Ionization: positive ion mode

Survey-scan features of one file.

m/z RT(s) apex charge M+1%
117.937 23 2.1e1 - -
195.910 23 7.1e0 - -
236.945 24 1.0e1 - -
182.986 25 1.3e1 - -
101.971 25 5.1e0 - -
126.957 26 5.1e0 - -
112.957 26 1.3e1 - -
186.960 27 3.8e1 - -
163.941 27 5.1e0 - -
276.901 28 5.1e0 - -
114.077 28 5.1e0 - -
107.948 28 5.6e0 - -
145.930 29 3.0e1 - -
100.934 29 8.1e0 - -
236.944 31 8.1e0 - -
118.942 31 1.1e1 - -
111.027 31 7.1e0 - -
186.964 32 3.4e1 - -
117.935 32 2.1e1 - -
258.889 33 1.2e1 - -
182.973 34 1.1e1 - -
140.969 34 7.1e0 - -
145.933 35 3.4e1 - -
186.959 35 3.3e1 - -
159.964 35 1.3e1 - -
156.961 37 1.0e1 - -
163.940 38 1.3e1 - -
115.967 38 6.1e0 - -
107.949 38 6.1e0 - -
106.992 38 4.1e0 - -
142.964 40 1.3e1 - -
139.964 40 7.6e0 - -
129.139 41 2.7e1 - -
272.944 42 2.9e1 - -
156.016 42 2.2e1 - -
557.859 43 4.7e1 - -
443.875 43 3.7e1 - -
583.896 43 3.7e1 - -
702.781 43 3.6e1 - -
327.899 43 3.4e1 - -
133.000 43 3.2e1 - -
203.973 43 2.9e1 - -
105.006 43 2.9e1 - -
699.847 43 2.7e1 - -
728.839 43 2.7e1 - -
271.943 43 2.6e1 - -
570.834 43 1.8e1 - -
245.865 43 1.2e1 - -
102.023 43 1.2e1 - -
129.028 43 4.7e1 - -
558.851 43 4.5e1 - -
442.880 43 4.2e1 - -
110.319 43 3.3e1 - -
153.035 43 3.2e1 - -
585.883 43 3.0e1 - -
829.786 43 1.4e1 - -
556.862 44 4.2e1 - -
149.953 44 4.1e1 - -
446.830 44 3.9e1 - -
130.021 44 3.5e1 - -
899.792 44 2.9e1 - -
115.994 44 2.7e1 - -
117.946 44 2.2e1 - -
221.026 52 1.9e1 - -
417.167 54 1.6e1 - -
175.121 54 1.0e1 - -
115.039 56 3.3e1 - -
384.506 56 1.6e1 - -
106.052 56 1.6e1 - -
305.134 56 4.0e1 - -
109.031 56 3.8e1 - -
189.037 56 2.8e1 - -
541.137 57 4.2e1 - -
645.162 57 3.6e1 - -
805.186 58 3.7e1 - -
860.138 58 2.4e1 - -
383.826 58 1.6e1 - -
119.089 59 1.7e1 - -
289.084 59 1.1e1 - -
995.040 60 2.1e1 - -
163.056 60 9.1e0 - -
495.019 61 4.6e1 - -
679.053 61 1.0e1 - -
494.023 61 2.2e1 - -
104.073 61 9.8e0 - -
531.061 62 2.3e1 - -
486.039 62 1.6e1 - -
314.986 63 3.2e1 - -
105.111 63 8.6e0 - -
602.105 63 6.1e0 - -
138.057 64 1.8e1 - -
467.889 64 8.1e0 - -
141.958 64 1.8e1 - -
434.009 64 9.1e0 - -
533.052 65 1.1e1 - -
497.024 66 1.1e1 - -
105.105 66 1.3e1 - -
205.954 67 2.7e1 - -
115.039 67 2.0e1 - -
428.038 67 8.1e0 - -
623.056 67 7.1e0 - -
111.030 67 5.5e0 - -
393.986 67 2.3e1 - -
143.037 67 2.2e1 - -
129.023 67 1.5e1 - -
291.027 67 8.1e0 - -
104.069 67 5.4e0 - -
322.969 68 2.4e1 - -
145.049 68 1.3e1 - -
280.947 68 1.7e1 - -
227.029 68 1.5e1 - -
231.970 68 1.4e1 - -
334.969 68 1.3e1 - -
127.042 69 2.0e1 - -
215.976 69 1.0e1 - -
143.034 70 2.4e1 - -
113.963 70 2.1e1 - -
141.025 71 1.3e1 - -
113.025 71 2.1e1 - -
147.075 71 2.0e1 - -
335.069 71 9.4e0 - -
363.001 72 3.8e1 - -
325.051 72 3.8e1 - -
114.975 72 7.1e0 - -
260.961 73 7.1e0 - -
106.053 73 6.1e0 - -
110.008 73 5.7e0 - -
396.044 73 2.2e1 - -
113.966 73 1.9e1 - -
186.963 73 7.9e0 - -
265.014 74 1.0e1 - -
490.181 74 5.1e0 - -
464.971 74 4.1e0 - -
148.058 74 2.6e1 - -
185.954 74 8.1e0 - -
128.953 75 2.2e1 - -
217.951 75 8.1e0 - -
247.050 75 2.1e1 - -
127.040 75 1.7e1 - -
245.116 75 1.5e1 - -
159.977 75 4.5e0 - -
126.962 76 5.2e0 - -
141.962 76 3.6e1 - -
406.998 76 1.0e1 - -
174.077 77 1.2e1 - -
138.055 77 1.0e1 - -
405.987 77 1.0e1 - -
460.203 78 3.5e1 - -
157.013 78 2.1e1 - -
101.022 78 2.0e1 - -
145.971 78 1.8e1 - -
130.054 79 2.3e1 - -
189.036 79 2.1e1 - -
115.039 79 1.5e1 - -
297.081 79 5.1e0 - -
124.041 80 3.2e1 - -
242.991 81 4.0e1 - -
148.064 81 2.0e1 - -
143.039 81 1.5e1 - -
263.017 82 4.5e1 - -
158.961 82 3.2e1 - -
113.963 82 2.3e1 - -
396.025 82 1.2e1 - -
189.041 83 2.1e1 - -
322.090 83 9.1e0 - -
141.962 83 3.7e1 - -
115.038 83 1.6e1 - -
115.964 84 5.1e0 - -
104.056 84 4.6e1 - -
343.946 84 1.1e1 - -
104.053 85 3.5e1 - -
431.953 85 2.2e1 - -
151.065 85 2.0e1 - -
102.054 85 8.7e0 - -
437.975 86 3.6e1 - -
433.984 86 1.3e1 - -
544.091 86 9.1e0 - -
485.039 86 9.8e0 - -
229.162 87 9.1e0 - -
465.001 87 1.3e1 - -
448.964 87 1.0e1 - -
307.581 88 1.2e1 - -
123.051 88 9.1e0 - -
113.024 89 4.6e1 - -
462.986 89 3.4e1 - -
395.999 89 8.6e0 - -
116.074 89 8.1e0 - -
464.005 89 1.7e1 - -
143.958 89 1.1e1 - -
188.085 89 4.1e0 - -
125.024 90 4.6e1 - -
157.012 90 4.1e1 - -
452.995 90 2.9e1 - -
281.982 90 1.0e1 - -
145.948 90 5.3e0 - -
148.059 90 2.4e1 - -
170.020 90 1.8e1 - -
123.007 90 1.3e1 - -
115.039 90 8.1e0 - -
394.984 91 3.7e1 - -
